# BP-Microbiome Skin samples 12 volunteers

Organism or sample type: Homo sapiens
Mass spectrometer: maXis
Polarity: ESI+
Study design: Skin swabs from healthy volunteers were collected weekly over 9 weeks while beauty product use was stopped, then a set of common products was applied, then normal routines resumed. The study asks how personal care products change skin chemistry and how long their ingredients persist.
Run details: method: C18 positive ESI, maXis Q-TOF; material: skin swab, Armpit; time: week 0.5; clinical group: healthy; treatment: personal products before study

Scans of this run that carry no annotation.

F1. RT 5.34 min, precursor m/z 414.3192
(85.0268,9) (109.0997,6) (113.0615,12) (118.8538,11) (120.0880,10) (135.0858,13) (145.0504,12) (155.1046,13) (169.1341,11) (230.8935,8) (255.1355,7) (278.8918,10) (281.1439,9) (307.6746,9) (309.1794,7) (324.9551,9) (329.1397,11) (332.2197,5) (332.8831,9) (345.0226,5) (347.1825,9) (349.1522,8) (355.3044,5) (368.8192,10) (368.8955,7) (381.7896,9) (412.3372,7) (414.3188,100)

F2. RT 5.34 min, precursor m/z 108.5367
(98.5113,100)

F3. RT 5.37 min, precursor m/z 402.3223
(85.0286,61) (102.0515,35) (121.1009,48) (137.9216,40) (139.1078,52) (154.0936,37) (171.0657,27) (251.0526,25) (308.0966,59) (357.9058,29) (383.3486,21) (400.2998,32) (402.3250,100)

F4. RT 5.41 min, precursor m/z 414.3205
(85.0307,12) (119.0880,4) (129.0548,13) (140.0685,9) (144.1023,16) (145.0521,10) (145.0720,14) (145.1079,10) (159.1188,10) (202.9750,6) (204.1265,9) (231.1684,8) (232.9825,4) (234.9407,9) (269.1809,9) (282.9267,7) (291.8673,15) (295.2017,8) (351.2094,6) (354.0913,10) (355.8967,9) (359.1255,9) (371.1211,8) (377.2777,8) (396.1900,7) (404.3512,5) (412.3114,14) (414.3212,100)

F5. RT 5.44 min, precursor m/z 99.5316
(88.0210,44) (97.0277,64) (99.5329,100)

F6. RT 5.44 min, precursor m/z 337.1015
(83.0223,97) (175.0775,10) (182.9474,84) (182.9662,50) (252.9430,61) (278.8853,79) (318.7780,21) (321.1178,65) (335.1721,100) (335.2049,58)

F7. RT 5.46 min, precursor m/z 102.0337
(88.0226,100) (88.2332,23) (88.5266,54) (90.5279,36) (95.3242,27) (97.0320,50) (99.5286,51)

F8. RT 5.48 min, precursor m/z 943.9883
(143.1057,18) (227.1240,19) (293.1593,16) (303.1513,14) (438.3106,12) (516.7654,15) (539.5616,12) (582.7751,10) (595.0575,15) (605.2260,13) (614.3223,15) (676.9700,14) (683.2587,11) (688.0320,15) (695.5823,11) (721.0329,16) (772.9255,15) (816.5901,12) (849.0019,16) (851.7381,17) (861.6588,11) (862.1724,16) (896.0151,12) (901.3429,15) (905.3580,14) (910.5035,19) (942.4634,12) (943.9939,100)

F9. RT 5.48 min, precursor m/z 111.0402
(87.0069,46) (88.0240,43) (89.4643,44) (89.5696,25) (99.5289,100)

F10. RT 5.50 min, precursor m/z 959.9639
(188.1599,29) (243.1716,28) (288.9234,22) (302.1068,23) (353.9603,32) (355.8403,25) (390.8739,23) (410.9939,18) (444.2697,18) (471.2624,18) (586.3027,24) (661.2451,27) (673.4108,17) (673.9628,17) (702.9205,18) (703.4371,20) (711.2356,18) (711.2833,23) (752.6986,18) (757.0572,17) (801.2901,26) (815.4315,25) (825.2589,20) (851.3724,18) (952.9955,20) (957.4808,17) (957.9937,33) (959.9554,100)

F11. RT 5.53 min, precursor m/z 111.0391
(74.9335,43) (74.9869,35) (79.0569,9) (87.0032,16) (88.0282,56) (90.9464,51) (96.0125,37) (97.0310,100) (99.0120,52) (100.0134,41) (100.0358,68) (100.0552,25) (109.0166,60) (111.0409,61)

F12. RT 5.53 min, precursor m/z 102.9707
(79.0171,94) (88.0252,100) (97.0306,88)

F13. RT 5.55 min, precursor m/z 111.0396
(82.0237,56) (87.0032,87) (88.0298,87) (96.0125,100) (99.9876,24) (100.0294,73) (111.0414,96)

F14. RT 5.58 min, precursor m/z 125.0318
(88.9517,60) (89.9972,100)

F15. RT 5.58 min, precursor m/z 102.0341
(79.0180,48) (88.0217,100) (90.5261,59) (99.5319,84)

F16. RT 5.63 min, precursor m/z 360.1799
(149.0584,100) (150.0617,56) (154.9536,37) (163.0775,29) (172.1855,5) (226.9562,35) (229.1327,29) (271.2362,14) (274.9188,31) (299.1563,9) (305.2350,34) (306.0552,25) (316.8995,35) (328.1378,23)

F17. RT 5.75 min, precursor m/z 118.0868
(108.5335,17) (118.0864,100)

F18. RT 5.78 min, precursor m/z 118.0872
(118.0875,100) (118.4445,6)

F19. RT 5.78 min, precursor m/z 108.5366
(86.9995,21) (96.0105,17) (97.5104,19) (98.5125,100) (99.5131,7) (105.0107,12)

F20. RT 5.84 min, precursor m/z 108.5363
(96.0105,100) (97.9545,71) (98.8834,64) (99.9180,28)

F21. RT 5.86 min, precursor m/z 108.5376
(87.0032,100) (89.5038,48) (98.1829,17) (98.4747,39) (98.5123,51) (98.7846,31) (98.8083,18)

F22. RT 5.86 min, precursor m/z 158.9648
(90.9730,73) (111.0414,100) (112.4177,10)

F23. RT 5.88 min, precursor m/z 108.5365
(87.0014,100) (102.0657,85) (102.1199,61)

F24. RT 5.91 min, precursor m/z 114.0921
(114.0913,100)

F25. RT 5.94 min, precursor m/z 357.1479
(125.0952,22) (213.1364,23) (220.9369,24) (245.2468,17) (250.9518,27) (254.9006,15) (301.1367,16) (310.2394,15) (327.0764,22) (332.2378,14) (333.3584,5) (337.2424,21) (357.1452,100)

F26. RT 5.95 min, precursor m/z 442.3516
(85.0267,27) (89.0604,19) (121.0965,21) (123.1153,26) (128.0810,20) (133.0853,21) (144.1062,21) (151.0952,23) (177.1113,28) (195.1222,21) (206.1252,21) (211.1299,26) (227.9696,23) (307.2179,21) (329.2009,25) (358.1465,25) (365.0833,30) (365.3227,22) (392.6918,22) (403.0330,27) (405.1509,26) (406.1719,27) (414.8679,43) (423.1638,30) (424.2044,20) (439.1599,20) (440.3313,20) (442.3539,100)

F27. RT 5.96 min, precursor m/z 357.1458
(81.0704,37) (95.0894,24) (105.0331,37) (142.9392,39) (155.1813,24) (178.0146,15) (214.9075,18) (217.1398,19) (220.9380,48) (240.7380,11) (245.2592,27) (262.2688,51) (287.1656,28) (290.9713,25) (293.2171,25) (311.0101,17) (312.8780,32) (315.0443,22) (330.9490,16) (333.9102,27) (339.0006,23) (355.1544,20) (357.1422,100)

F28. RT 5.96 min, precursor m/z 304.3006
(90.9729,37) (111.1180,42) (126.0754,23) (212.2387,39) (246.8620,25) (263.0840,37) (287.1184,36) (304.3043,100)

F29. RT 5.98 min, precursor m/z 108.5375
(89.5019,42) (98.5108,100)

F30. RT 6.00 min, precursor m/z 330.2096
(91.0527,74) (95.0876,63) (105.0373,64) (107.0908,84) (121.1032,60) (132.9915,84) (141.1293,44) (149.0594,59) (213.1888,100) (237.2225,49) (247.9066,48) (261.2238,59) (275.1993,53) (304.7666,22)

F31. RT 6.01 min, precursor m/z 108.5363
(97.5173,37) (98.5114,100) (102.3832,38)

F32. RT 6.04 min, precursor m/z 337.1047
(145.0625,31) (233.1738,27) (261.0503,28) (296.9019,13) (303.8927,23) (309.1481,27) (318.9201,25) (337.1066,100)

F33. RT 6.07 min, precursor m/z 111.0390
(97.0301,77) (99.0121,96) (100.0096,69) (100.0294,100)

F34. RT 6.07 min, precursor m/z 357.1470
(99.0437,30) (125.1353,32) (202.1943,23) (213.1454,22) (219.2132,34) (277.8175,22) (283.2414,22) (283.6899,3) (288.9306,37) (301.7688,20) (313.9660,37) (331.1882,33) (332.3071,24) (355.2973,15) (357.1495,100)

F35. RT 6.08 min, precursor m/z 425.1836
(99.0734,34) (147.0470,44) (202.1293,44) (224.9843,39) (238.9527,43) (265.9133,47) (276.9997,34) (301.2096,35) (307.1173,24) (320.2921,31) (331.0218,36) (337.1078,29) (337.8601,30) (357.1449,56) (359.1485,37) (371.2173,34) (373.6957,54) (387.1848,23) (387.3061,24) (401.8890,36) (403.2172,33) (405.1601,100) (406.1560,25) (407.0023,24) (408.1983,25) (419.3426,34) (423.3170,20) (425.1865,41)

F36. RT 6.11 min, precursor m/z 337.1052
(134.0942,45) (157.1042,61) (207.1371,49) (219.0602,36) (221.9087,40) (269.2040,51) (278.8988,17) (280.8943,39) (294.1510,41) (314.1104,41) (319.0091,34) (335.2598,34) (337.1015,100)

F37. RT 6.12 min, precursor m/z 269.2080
(124.0856,25) (130.1004,20) (217.1985,25) (225.2346,3) (232.2065,21) (245.9604,20) (250.0741,17) (269.2072,100)

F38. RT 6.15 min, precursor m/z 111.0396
(77.9946,47) (79.0180,47) (87.0032,44) (91.0279,52) (96.0125,41) (97.0280,100) (99.0159,35) (99.9518,9) (111.0392,36)

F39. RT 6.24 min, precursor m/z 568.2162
(89.0586,37) (105.0332,36) (149.0635,100) (158.9584,30) (159.1188,36) (182.0719,37) (193.0885,39) (210.1116,36) (227.1960,26) (238.9187,32) (265.1712,24) (341.1015,26) (351.2542,35) (371.1633,41) (385.1180,27) (431.2516,23) (443.2607,26) (487.2645,34) (487.3607,75) (487.4006,25) (488.3642,34) (490.3411,27) (503.7522,31) (509.1565,27) (511.0961,23) (525.0731,25) (537.3153,25) (552.1763,22)

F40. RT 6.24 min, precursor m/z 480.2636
(165.0919,32) (177.1141,21) (220.9353,18) (253.0758,26) (263.1970,20) (270.0688,19) (332.0459,17) (339.2937,23) (366.1327,15) (369.8241,21) (378.0969,24) (393.0822,4) (399.3135,100) (399.3620,45) (400.1291,15) (400.3113,32) (400.3478,9) (400.7775,9) (402.2075,5) (413.2097,12) (428.2596,25) (439.1435,21) (449.1817,21) (460.1986,15) (477.1848,19) (478.1798,23) (478.3102,19)

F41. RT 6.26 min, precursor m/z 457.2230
(142.9298,19) (147.0035,33) (149.0691,25) (163.0751,23) (178.1156,31) (195.1276,26) (205.1902,25) (223.0976,26) (261.1627,30) (275.1828,19) (293.2480,22) (331.0578,24) (341.2299,21) (377.3222,44) (378.2747,18) (378.3289,55) (385.1961,20) (402.1916,20) (420.1773,18) (426.3119,25) (427.8566,18) (435.7798,21) (437.1379,22) (439.2352,23) (454.3620,23) (455.1971,23) (455.2735,20) (457.2218,100)

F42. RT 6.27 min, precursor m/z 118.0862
(96.9498,15) (118.0859,100)

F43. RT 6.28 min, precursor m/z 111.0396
(87.0088,36) (91.0261,72) (96.0105,85) (97.0281,100) (97.1338,20) (98.0175,79) (99.9498,41)

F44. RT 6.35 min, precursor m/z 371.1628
(126.1535,2) (142.8418,2) (158.9608,19) (171.9065,16) (243.9378,15) (268.2553,25) (305.1759,18) (346.0757,17) (360.2036,21) (362.2817,12) (369.4301,15) (371.1631,100)

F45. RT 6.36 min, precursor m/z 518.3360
(141.1716,39) (151.0928,31) (177.1219,36) (213.9149,20) (221.1331,21) (227.1359,22) (290.7916,30) (293.2034,26) (296.1929,28) (321.2458,23) (327.2431,38) (328.2818,34) (365.1403,26) (381.0362,23) (381.1060,21) (419.2972,24) (421.3577,57) (422.3546,32) (423.3614,21) (438.3727,100) (439.1515,37) (439.3848,34) (451.9917,45) (454.2811,25) (460.2025,20) (485.1251,32) (515.3516,24) (516.2049,32)

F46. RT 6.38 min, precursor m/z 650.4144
(124.0788,52) (133.0879,61) (151.0952,51) (177.1145,58) (178.1419,32) (179.1170,51) (221.1360,29) (269.1904,33) (278.9347,35) (325.2200,48) (337.1071,39) (365.1211,33) (370.9178,32) (371.2089,36) (373.1571,52) (383.2395,31) (389.1692,39) (393.1724,34) (396.2925,59) (453.8785,39) (457.2134,43) (553.4611,36) (554.4373,43) (570.2736,50) (570.4589,100) (571.4573,59) (605.7880,33) (635.8920,57)

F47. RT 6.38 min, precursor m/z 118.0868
(107.5128,17) (118.0854,100)

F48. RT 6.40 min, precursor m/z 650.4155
(133.0847,37) (134.0909,22) (137.1290,14) (171.8493,12) (177.1150,30) (189.0719,16) (227.1301,18) (251.0401,12) (298.8884,16) (312.8219,12) (357.1542,12) (371.2224,28) (372.1636,12) (381.2383,15) (459.2821,18) (483.2182,13) (506.7728,12) (519.1271,16) (553.4383,12) (559.8357,17) (569.1971,13) (570.4587,100) (570.5354,13) (571.4529,31) (571.5615,15) (583.1400,12) (588.0613,17) (591.6195,15)

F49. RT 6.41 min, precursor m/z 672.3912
(135.1020,32) (151.1100,27) (177.1300,24) (242.9547,22) (248.0568,18) (291.7587,20) (299.2356,18) (309.1899,37) (311.2347,19) (319.2290,18) (321.1712,30) (371.1556,18) (468.9222,19) (495.1820,24) (509.3134,23) (522.7161,29) (539.2570,24) (539.3401,20) (574.4309,21) (575.4130,100) (576.4128,54) (576.4576,29) (577.1118,18) (579.0475,22) (594.3837,19) (631.0743,21) (632.0385,19) (654.4285,21)

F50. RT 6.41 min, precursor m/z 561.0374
(89.0567,28) (133.0877,30) (177.1154,32) (229.1208,35) (243.1469,47) (250.1967,38) (287.1422,31) (288.9370,32) (302.9126,26) (308.8684,32) (319.2290,25) (333.3041,39) (345.1926,28) (352.7460,44) (364.2066,28) (432.1850,50) (452.2414,43) (465.1674,33) (465.3682,59) (482.4041,100) (483.4139,25) (506.3791,41) (512.2023,26) (532.1162,48) (556.7262,41) (558.4161,29) (559.3231,35) (561.0310,28)

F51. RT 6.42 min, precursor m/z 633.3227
(95.0856,53) (133.0832,27) (140.0638,43) (177.1087,39) (219.1071,36) (226.9504,36) (242.9207,36) (270.0297,33) (284.2626,31) (291.1581,35) (303.0892,32) (417.4637,32) (421.2783,26) (439.3103,34) (457.3161,45) (495.3724,29) (499.1093,32) (513.3769,37) (533.2772,38) (540.9666,38) (545.3077,26) (553.3627,32) (570.3409,28) (588.8716,28) (598.3745,29) (626.4138,29) (631.3093,33) (633.3251,100)
